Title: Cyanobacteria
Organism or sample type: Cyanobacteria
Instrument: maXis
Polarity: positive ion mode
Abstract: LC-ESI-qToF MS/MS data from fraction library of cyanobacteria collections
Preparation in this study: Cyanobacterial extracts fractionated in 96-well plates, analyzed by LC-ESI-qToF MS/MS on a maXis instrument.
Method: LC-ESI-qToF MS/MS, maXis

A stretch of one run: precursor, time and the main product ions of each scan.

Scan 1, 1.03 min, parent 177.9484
101.0023 999
116.0030 192
106.9987 138
97.9956 133
100.0751 111
137.9999 110
136.9975 100
150.9765 79
117.9453 68
125.0080 67

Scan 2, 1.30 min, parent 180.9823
101.0023 999
144.9875 244
159.9680 221
113.9620 191
97.9657 181
162.9730 168
140.0062 166
102.9957 143
102.0045 135
114.9858 134

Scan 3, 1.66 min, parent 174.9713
116.0035 999
106.9990 861
146.0058 499
174.9711 321
137.0009 300
97.9930 219
137.9987 154
125.0092 152
117.0021 149
152.9892 147

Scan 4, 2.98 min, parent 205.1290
205.1298 999
178.1185 405
134.9780 170
179.1256 125
151.0600 89
147.1158 81
123.0447 80
160.0529 80
165.1285 73
189.1627 72

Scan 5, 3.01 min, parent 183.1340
183.1344 999
156.1387 389
166.9975 218
181.1182 211
121.0985 203
165.0916 144
137.0958 125
97.9689 118
141.9569 118
149.0534 110

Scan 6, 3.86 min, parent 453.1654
453.1656 999
221.1803 91
320.9324 88
133.0632 69
251.1942 69
282.9088 60
356.9058 60
357.1465 60
383.8799 58
125.0575 57

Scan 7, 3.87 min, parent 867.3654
453.1650 999
454.1650 214
455.1725 126
437.1861 101
454.2149 70
455.2362 58
797.1461 42
454.0124 40
456.2193 40
515.1180 40

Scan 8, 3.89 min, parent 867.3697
453.1643 999
454.1689 471
455.1689 128
437.1988 76
456.1699 69
175.1853 55
345.2740 45
784.7524 43
302.1223 42
437.3222 41

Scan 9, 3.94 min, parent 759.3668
437.1912 999
438.1943 334
439.2003 109
546.8384 67
690.2275 64
179.0394 56
345.1263 55
163.1065 54
396.8130 53
214.0779 52

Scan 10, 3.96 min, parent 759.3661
437.1919 999
438.1958 388
439.2001 165
437.2603 86
673.7510 41
392.0775 40
605.4092 38
346.1773 37
641.7325 34
648.2938 34

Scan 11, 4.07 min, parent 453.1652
453.1660 999
345.1706 79
375.0134 67
166.0840 56
353.1109 53
371.3722 52
321.8961 51
317.8984 47
404.8466 47
450.2186 47

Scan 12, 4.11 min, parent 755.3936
437.1922 999
438.1953 149
395.2095 89
663.2281 73
554.8928 67
446.6712 66
237.1198 59
444.1005 59
696.4968 58
161.0517 56

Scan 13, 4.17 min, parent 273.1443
273.1438 999
135.0787 169
255.1691 159
157.1010 123
171.1182 107
271.1253 102
119.0896 83
199.1128 83
179.9595 79
190.1388 77

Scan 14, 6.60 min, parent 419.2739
419.2768 999
291.1198 72
313.1749 63
219.0945 62
275.1194 53
171.0603 43
147.0387 39
385.2380 34
417.2594 34
167.0715 29

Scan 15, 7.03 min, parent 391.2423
391.2456 999
289.1401 569
290.1426 174
389.2243 117
389.2662 101
343.2425 96
281.2203 94
388.2122 94
381.7647 83
262.1333 81

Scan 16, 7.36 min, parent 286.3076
286.3099 999
284.3315 107
77.9392 52
284.2947 52
274.9710 47
212.9234 44
142.0803 43
185.1334 43
157.1029 42
269.2974 36

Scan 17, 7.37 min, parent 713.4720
369.2385 999
713.4783 310
367.2261 228
370.2440 228
339.1972 132
263.0854 107
340.1939 107
243.1399 100
401.2304 94
431.1926 94

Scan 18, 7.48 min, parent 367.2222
367.2248 999
356.7212 93
220.8576 92
275.1488 86
219.1277 84
303.1609 78
257.1177 72
257.2007 72
135.1189 71
135.0495 67

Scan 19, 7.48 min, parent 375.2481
375.2481 999
373.2258 105
285.1471 104
313.2519 83
152.0511 78
259.1323 78
173.0081 71
276.1931 67
225.0987 65
167.0650 63

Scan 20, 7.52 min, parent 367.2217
367.2246 999
109.1061 78
161.0945 70
304.9210 67
345.2078 64
95.0461 61
270.3142 59
234.8966 57
339.2292 57
292.8813 53

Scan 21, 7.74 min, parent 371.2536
371.2545 999
369.2416 98
283.2567 51
219.1011 45
181.1225 43
281.2470 43
369.3027 43
202.9133 38
353.2299 38
100.0763 37

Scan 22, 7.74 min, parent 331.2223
331.2227 999
286.2358 116
213.1380 85
133.1044 84
173.1312 78
155.0843 74
131.0796 72
241.2019 71
326.8495 71
189.1573 66

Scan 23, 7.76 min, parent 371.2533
371.2561 999
369.2415 322
369.2945 121
305.1714 98
341.2477 96
166.0686 94
153.9704 91
173.1342 89
245.1158 84
351.2770 84

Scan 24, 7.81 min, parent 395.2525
395.2559 999
393.2356 164
218.9305 82
216.1826 80
245.8348 75
225.1258 73
157.1002 70
197.0871 65
286.3102 65
311.2334 65

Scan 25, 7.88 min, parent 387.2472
299.1602 999
387.2523 622
287.1620 227
369.2416 208
261.1439 193
300.1633 170
370.2448 151
100.0805 148
219.0968 127
301.1763 127

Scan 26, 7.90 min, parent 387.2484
299.1601 999
387.2495 740
300.1629 239
369.2400 193
217.1223 150
287.1592 131
301.1728 130
218.1251 127
385.2322 105
316.1645 92

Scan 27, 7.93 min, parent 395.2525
395.2551 999
393.2408 326
274.1460 92
332.0044 88
317.2096 86
347.2477 82
135.0518 80
128.9511 79
334.0894 79
254.7899 77

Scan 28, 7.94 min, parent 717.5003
371.2564 999
372.2562 169
187.1533 107
297.2397 93
133.0607 91
427.2167 91
371.2141 90
717.5066 90
430.9107 86
370.2408 81

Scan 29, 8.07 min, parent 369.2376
369.2390 999
367.2231 96
239.1513 70
189.1277 62
137.1070 57
185.1336 55
283.9447 54
145.0951 53
366.2908 53
194.1118 52

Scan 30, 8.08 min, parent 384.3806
219.0986 999
259.1284 233
178.0976 200
384.3801 161
215.1418 130
207.0934 90
369.2349 90
205.0830 86
357.0305 81
190.1556 77
